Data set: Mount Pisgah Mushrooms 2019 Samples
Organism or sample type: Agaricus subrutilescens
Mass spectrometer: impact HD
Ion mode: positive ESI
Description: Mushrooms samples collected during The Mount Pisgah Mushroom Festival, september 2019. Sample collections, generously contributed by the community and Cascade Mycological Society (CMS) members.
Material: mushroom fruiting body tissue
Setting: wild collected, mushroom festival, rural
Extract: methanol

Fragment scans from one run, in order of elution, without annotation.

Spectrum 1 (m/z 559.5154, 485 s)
# peak_mz	norm. int.
559.5156	100
557.4831	5
557.3793	2
539.5220	4
538.5186	9
499.2708	4
483.2490	2
355.1747	2
311.1386	2
307.1390	2
284.2838	10
273.2474	2
266.2693	8
255.1052	2
205.0414	2
195.0800	3
193.0233	2
184.9624	2
176.0452	2
162.0301	3
123.0149	3
109.0741	3
105.0406	4
101.0295	3

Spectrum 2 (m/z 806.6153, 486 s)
# peak_mz	norm. int.
806.6150	100
804.5530	10
803.6182	2
803.4062	2
768.4562	5
767.4616	9
763.4335	3
750.5115	2
749.4949	3
746.4841	3
745.4794	5
691.6387	2
690.6357	5
625.5109	4
624.4915	2
623.5057	5
622.4893	5
621.4847	8
603.5363	3
601.5320	2
600.5013	3
599.5052	3
575.5055	2
547.4705	1
465.2365	2
409.2850	2
297.1157	2
223.0725	1
206.0020	3
184.0514	3
146.9577	12
140.0412	2
133.0835	2
132.0783	3
104.0416	3
86.0646	3

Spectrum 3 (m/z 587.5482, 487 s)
# peak_mz	norm. int.
587.5475	100
585.5109	2
585.4411	4
585.3802	2
585.2874	3
584.5013	2
584.2689	2
324.2886	1
306.2703	2
255.1007	2
251.1132	1
247.0776	1
209.0632	2
176.0550	2
162.0271	2
153.0280	2
121.0344	1
105.0420	1

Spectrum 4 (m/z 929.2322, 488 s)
# peak_mz	norm. int.
929.2304	100
927.7089	5
926.7743	4
926.7054	3
925.8468	2
925.7704	4
925.7094	4
845.6278	4
768.4708	2
745.4704	5
739.4188	2
690.6344	3
652.4594	3
651.4523	2
597.4710	2
587.4631	2
446.1070	4
445.1103	2
431.0840	5
429.0837	3
373.0900	4
372.0925	4
371.0948	6
359.0215	4
357.0627	7
356.0603	11
355.0584	9
352.0016	2
333.1877	4
301.0480	2
300.0491	2
299.0475	2
284.9947	2
221.0681	2
176.0448	3
163.1254	2

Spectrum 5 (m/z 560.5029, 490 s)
# peak_mz	norm. int.
560.5051	100
558.4841	3
558.4066	2
558.2844	2
557.4747	3
282.2651	2
237.0939	3
222.0384	2
211.0731	2
199.0698	2
195.0823	2
181.0592	2
137.0336	3
122.0732	2

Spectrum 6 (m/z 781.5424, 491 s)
# peak_mz	norm. int.
781.5450	16
779.5962	5
765.5334	2
764.5352	5
763.5320	11
749.5088	3
740.4313	4
739.4257	3
735.3995	5
723.4965	3
722.4872	3
721.4782	8
639.4937	2
613.3909	3
598.4821	4
597.4844	5
575.5058	4
545.3237	4
519.3099	2
272.0881	3
185.0571	7
184.0535	100
146.9583	8
109.0723	2
86.0642	2

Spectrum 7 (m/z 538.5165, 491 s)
# peak_mz	norm. int.
536.6100	4
536.5532	4
535.3243	7
521.5078	5
499.2667	9
449.2539	5
351.1646	4
339.2041	4
325.1700	5
311.2819	15
309.1547	5
299.2924	6
295.1374	5
284.2839	15
283.2723	4
282.2665	31
281.2833	7
265.2559	21
264.2547	100
256.2471	11
252.2532	8
237.0950	5
226.2014	8
221.0963	5
209.1894	5
209.0580	5
208.1887	30
196.1857	10
181.0629	4
176.0427	6
162.0274	5
123.0510	6
105.0413	4

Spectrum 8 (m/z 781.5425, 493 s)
# peak_mz	norm. int.
781.5420	20
779.6033	3
779.5603	4
779.5235	2
778.6108	3
765.5464	3
764.5390	6
763.5219	11
740.4365	2
739.4349	6
737.5359	2
735.4042	3
722.4841	3
721.4814	9
643.4316	3
640.4950	3
639.5007	8
616.5326	4
607.3982	4
599.4963	3
598.4933	3
597.4861	9
576.5085	4
575.5032	5
551.3289	3
477.2546	7
409.1906	5
317.1952	3
237.0926	2
195.0779	3
185.0584	6
184.0537	100
162.9734	5
146.9607	8
104.0795	2
98.9545	3

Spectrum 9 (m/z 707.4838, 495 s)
# peak_mz	norm. int.
705.5817	6
705.5151	4
704.5477	3
667.4426	4
664.4585	7
663.4542	13
648.3746	2
645.5833	2
642.5186	3
641.5013	15
640.4990	56
639.4948	100
613.3561	4
611.4610	3
608.3922	5
607.3892	20
595.4515	2
569.4514	4
552.3333	6
551.3333	14
547.4786	5
496.2593	5
495.2606	14
427.2230	3
387.2630	2
387.1873	2
325.1992	3
197.0614	2
191.1241	2
177.1079	2
163.9863	6
163.0535	2
136.9193	2
120.9427	2

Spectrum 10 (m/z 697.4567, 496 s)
# peak_mz	norm. int.
695.5441	4
695.4672	28
695.3019	4
694.5540	3
641.5065	11
640.4995	50
639.4954	100
599.4890	4
598.4931	13
597.4836	43
576.5088	13
575.5034	34
457.2269	3
455.2202	2
365.1869	3
317.1918	5
265.2332	3
135.0939	3
120.9397	10
109.0742	3
107.0570	3
105.9525	2
95.0539	4
82.9136	14
80.9170	20

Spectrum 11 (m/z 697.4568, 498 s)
# peak_mz	norm. int.
695.5414	8
695.4669	25
695.3985	7
695.3159	5
694.4260	2
641.4985	5
640.4995	45
639.4946	100
631.4942	6
603.5267	4
599.4987	4
598.4860	19
597.4811	44
577.5177	6
576.5045	14
575.5026	37
457.2164	3
439.2203	4
438.2003	3
433.2215	2
365.1785	3
317.1946	4
245.2164	3
237.0893	3
209.0610	2
137.1085	3
123.0899	4
120.9396	16
109.0735	4
82.9138	8
80.9161	36

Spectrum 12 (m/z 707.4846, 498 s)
# peak_mz	norm. int.
705.5951	10
705.4580	3
704.4354	2
664.4523	5
663.4485	8
641.5078	10
640.4991	50
639.4953	100
607.3907	16
569.4458	3
552.3273	5
551.3296	13
496.2703	3
495.2637	9
163.9851	3
120.9383	3
90.9458	2

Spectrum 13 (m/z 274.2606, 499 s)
# peak_mz	norm. int.
274.2594	100
257.2507	3
256.2480	18
255.2332	4
254.2336	9
230.2292	3
230.1215	7
205.0826	2
205.0481	4
191.0641	3
162.0298	3
106.0578	8
105.0441	2
102.0612	3
88.0436	6

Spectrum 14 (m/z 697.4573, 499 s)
# peak_mz	norm. int.
695.6388	3
695.5390	9
695.4577	33
695.4023	5
641.4968	8
640.4990	40
639.4951	100
631.4927	4
613.4844	3
603.5415	3
599.4995	14
598.4872	22
597.4835	64
577.5125	5
576.5099	22
575.4998	41
433.2355	3
361.2701	3
359.2485	4
337.2585	5
317.1977	8
295.0937	3
263.2184	5
239.2229	7
237.0929	5
209.0601	6
195.0788	3
159.0924	3
132.1034	3
123.0889	6
120.9379	13
109.0733	6
95.0556	3
83.0543	3
82.9140	9
80.9157	28

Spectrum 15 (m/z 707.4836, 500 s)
# peak_mz	norm. int.
707.4884	5
705.6016	34
705.5216	5
705.3594	3
667.4299	2
665.4579	2
664.4507	3
663.4538	16
642.5058	2
641.4999	12
640.4987	56
640.1907	2
639.4959	100
608.3898	5
607.3862	17
569.4496	7
552.3325	9
551.3250	13
496.2610	5
495.2620	16
439.1936	2
413.2053	2
359.2538	2
337.2599	2
267.1070	3
225.0597	2
176.0439	3
163.9871	8
109.0706	4

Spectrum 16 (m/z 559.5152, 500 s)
# peak_mz	norm. int.
559.5159	100
557.4852	4
557.4467	3
557.4093	3
557.3502	2
543.4180	5
343.1643	2
249.0689	2
195.0813	2
179.0816	3
165.0318	2
118.0601	2

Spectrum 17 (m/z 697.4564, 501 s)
# peak_mz	norm. int.
697.4531	4
695.5318	6
695.4598	17
695.3310	2
641.5032	7
640.4965	42
639.4949	100
599.4982	5
598.4876	13
597.4868	35
577.5166	4
576.4987	17
575.5023	27
439.2132	4
438.1988	3
411.2403	2
337.2647	6
317.1991	6
263.2214	3
197.0562	3
175.1251	2
137.1090	4
133.0741	3
120.9390	10
95.0562	3
82.9131	14
81.0391	4
80.9159	28

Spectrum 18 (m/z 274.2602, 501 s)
# peak_mz	norm. int.
274.2590	100
272.2176	2
272.1323	3
257.2538	2
256.2475	17
254.2316	5
233.1121	2
230.2310	4
230.1237	3
180.1652	2
175.1271	2
155.0616	2
148.0514	2
121.0737	2
117.0411	2
106.0579	7
105.0415	5
102.0628	5
88.0446	8
86.0284	3

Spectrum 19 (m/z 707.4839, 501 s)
# peak_mz	norm. int.
705.6023	19
704.5956	2
667.4373	2
664.4647	4
663.4567	9
641.4981	9
640.4991	44
639.4960	100
608.3902	4
607.3924	10
551.3274	10
496.2703	3
495.2618	11
439.1999	2
359.2430	2
337.2599	2
163.9874	2

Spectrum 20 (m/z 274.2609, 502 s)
# peak_mz	norm. int.
274.2601	100
272.2237	6
272.1258	3
257.2498	4
256.2484	19
254.2410	3
231.0838	2
230.2299	6
230.1204	4
212.9943	3
191.0717	3
179.0624	4
155.0628	2
140.8797	3
106.0580	9
88.0443	11

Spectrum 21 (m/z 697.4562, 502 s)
# peak_mz	norm. int.
695.5243	11
695.4679	33
694.2767	4
680.6263	4
641.4975	10
640.4942	47
639.4980	100
615.4844	5
600.4962	5
599.5040	5
598.4812	34
597.4814	87
577.5145	10
576.5033	34
575.5005	59
560.4713	4
457.2255	5
433.2371	5
395.2036	6
361.2214	5
359.2488	5
337.2613	9
317.1986	21
239.2186	6
197.0596	5
176.0495	12
146.9785	4
137.1096	6
137.0328	6
123.0907	5
122.0777	5
120.9395	27
85.0752	5
82.9140	11
80.9160	30
71.0533	4

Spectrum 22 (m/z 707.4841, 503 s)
# peak_mz	norm. int.
705.6031	100
705.4561	5
704.5826	8
704.4324	4
668.4459	2
664.4579	8
663.4500	13
640.4960	17
639.4967	22
608.3901	3
607.3901	19
589.5315	2
569.4516	6
552.3290	6
551.3307	13
547.4608	4
496.2674	6
495.2623	17
440.2027	3
437.1867	2
363.0728	2
309.1009	2
277.1375	2
267.0649	3
239.0844	2
209.0924	2
191.0821	2
163.9865	6
163.0539	3
140.0460	2
123.0170	2
120.9378	5
95.0559	2

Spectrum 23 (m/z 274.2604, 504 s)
# peak_mz	norm. int.
274.2603	100
257.2470	4
256.2475	17
254.2330	6
230.2302	4
230.1227	3
212.2180	2
205.0458	4
193.0807	3
191.0694	3
106.0598	9
102.0608	4
88.0463	3
71.0558	2

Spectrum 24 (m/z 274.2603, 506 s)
# peak_mz	norm. int.
274.2604	100
257.2475	6
256.2499	23
230.2314	4
230.1261	7
191.0699	5
106.0564	9
102.0640	7
88.0461	7
86.0284	4

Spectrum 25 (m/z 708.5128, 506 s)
# peak_mz	norm. int.
708.5177	4
706.6075	4
705.5988	6
705.4879	3
668.4500	2
667.4341	5
666.4635	2
665.4596	13
664.4562	49
663.5591	2
663.4552	83
639.5042	5
611.4659	3
609.3949	13
608.3920	43
607.3918	100
575.4948	2
570.4508	4
569.4510	4
553.3393	6
552.3290	46
551.3273	93
547.4663	6
497.2659	5
496.2681	27
495.2626	97
461.1993	2
440.2147	4
440.1937	3
439.1942	13
437.1841	4
383.1230	2
176.0490	3
163.9868	10

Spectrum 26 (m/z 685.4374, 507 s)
# peak_mz	norm. int.
685.4368	100
547.4721	1

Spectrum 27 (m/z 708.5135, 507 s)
# peak_mz	norm. int.
665.4634	9
664.4569	39
663.4539	77
639.5005	2
609.3939	7
608.3931	42
607.3901	92
553.3358	7
552.3289	36
551.3276	100
547.4718	2
497.2636	6
496.2651	23
495.2617	73
440.2018	4
439.1973	12
163.9862	3
120.9392	2

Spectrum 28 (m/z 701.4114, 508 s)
# peak_mz	norm. int.
701.4133	100
699.6201	9
699.5850	8
699.5406	7
699.4778	5
699.3542	4
698.6431	3
698.5649	5
698.4904	3
604.5317	3
603.4976	3
439.1950	3
423.1969	3
255.1071	4
221.0578	3
205.0482	3
195.0810	3
176.0453	5
122.0688	3

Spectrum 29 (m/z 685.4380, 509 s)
# peak_mz	norm. int.
685.4379	100
547.4682	1

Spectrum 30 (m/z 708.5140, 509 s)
# peak_mz	norm. int.
708.5160	3
665.4627	9
664.4572	44
663.4542	77
610.4008	2
609.3982	9
608.3956	41
607.3913	100
553.3362	7
552.3295	38
551.3268	93
497.2725	5
496.2646	26
495.2632	79
440.2045	3
439.1996	14
163.9872	2

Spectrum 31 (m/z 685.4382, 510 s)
# peak_mz	norm. int.
685.4381	100

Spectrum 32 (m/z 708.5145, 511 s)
# peak_mz	norm. int.
708.5070	4
665.4614	8
664.4578	44
663.4547	85
609.3989	9
608.3956	44
607.3912	97
553.3359	6
552.3318	43
551.3273	100
497.2698	4
496.2665	28
495.2634	82
440.2024	4
439.1985	15

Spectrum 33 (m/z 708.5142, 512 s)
# peak_mz	norm. int.
708.5089	2
665.4616	9
664.4585	36
663.4543	72
609.3993	9
608.3947	43
607.3907	90
553.3327	7
552.3307	37
551.3267	100
497.2694	5
496.2662	30
495.2628	92
440.2005	5
439.1980	15

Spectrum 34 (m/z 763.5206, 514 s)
# peak_mz	norm. int.
763.5310	5
761.5917	7
761.4610	11
761.3994	4
760.6304	6
760.5885	4
760.4802	5
663.4539	5
626.5127	4
625.5151	5
607.3882	4
604.5300	9
603.5342	17
576.5040	4
575.5009	7
500.3883	4
440.2213	3
437.1884	5
367.1635	3
337.2823	4
323.1288	4
195.0793	4
184.9602	5
184.0547	8
176.0448	9
163.9860	14
140.0463	3
120.9404	5
115.0518	3
104.0777	15
103.0583	7
102.0995	9
102.0433	6
101.0417	100
97.0464	4
86.0282	4

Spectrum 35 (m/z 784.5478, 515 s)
# peak_mz	norm. int.
782.7435	3
782.6765	3
782.5799	10
782.1964	3
781.7229	4
781.5396	6
740.4236	3
739.4305	9
665.4681	2
664.4600	6
663.4509	9
629.5426	4
608.4046	4
607.3900	12
599.5065	2
597.4852	2
576.4976	2
552.3296	6
551.3268	14
501.2066	3
495.2646	5
437.1863	3
255.1101	2
195.0829	3
185.0541	7
184.0527	100
163.1276	2
146.9590	7
125.0670	2
124.0613	16
123.0692	4
122.0706	19
106.0452	3
105.0414	27
104.0750	2
98.9524	2

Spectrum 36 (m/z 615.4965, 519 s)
# peak_mz	norm. int.
615.4966	100
613.5529	11
613.5137	5
613.4394	4
613.2921	3
559.5044	3
481.2369	3
437.1945	4
281.2836	3
239.1083	3
237.0959	3
199.0762	3
180.0388	3
179.0845	3
176.0453	3
171.0823	2
162.0291	3
137.0338	3

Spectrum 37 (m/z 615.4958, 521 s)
# peak_mz	norm. int.
615.4937	100
613.5523	7
613.5015	4
613.4321	2
613.3464	3
559.5085	5
356.2197	1
342.2116	2
299.2912	2
299.0953	2
282.2726	3
255.0563	1
197.0575	2
192.0189	2
162.9794	1
162.0268	1
104.0790	2
80.9145	2

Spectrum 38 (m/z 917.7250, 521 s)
# peak_mz	norm. int.
917.7220	100
915.7090	60
915.5798	2
914.6412	2
746.4698	1
653.4691	2
639.4930	4
638.4869	7
637.4760	19
636.4594	3
635.4659	6
625.4316	2
621.4833	3
615.4949	3
615.4572	2
613.4832	2
600.5214	2
599.5038	4
320.2150	2
319.2135	7
317.1971	8
251.1101	2
176.0424	2
158.9411	2
95.0574	2

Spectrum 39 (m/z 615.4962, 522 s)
# peak_mz	norm. int.
615.4951	100
613.5529	4
613.5174	4
613.4543	3
613.3098	2
559.5082	7
437.1839	1
353.1889	1
313.2618	1
312.1738	1
299.2924	3
283.2668	2
282.2654	5
281.2830	2
237.0940	2
181.0623	2
176.0441	2
132.0766	1
121.0715	1

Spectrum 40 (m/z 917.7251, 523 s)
# peak_mz	norm. int.
917.7275	100
916.2136	2
915.7082	44
915.5819	2
914.7411	2
913.7259	2
863.7094	1
739.4189	2
639.4893	4
638.4802	5
637.4798	14
635.4664	6
626.4398	2
622.4842	3
621.4871	3
615.4911	7
613.4714	2
600.5117	2
599.4926	2
335.2480	2
329.1408	2
324.9734	2
319.2146	9
318.1945	2
317.1948	5
301.1979	2
237.0983	1
200.9549	2
158.9411	3
111.0838	1
95.0560	1
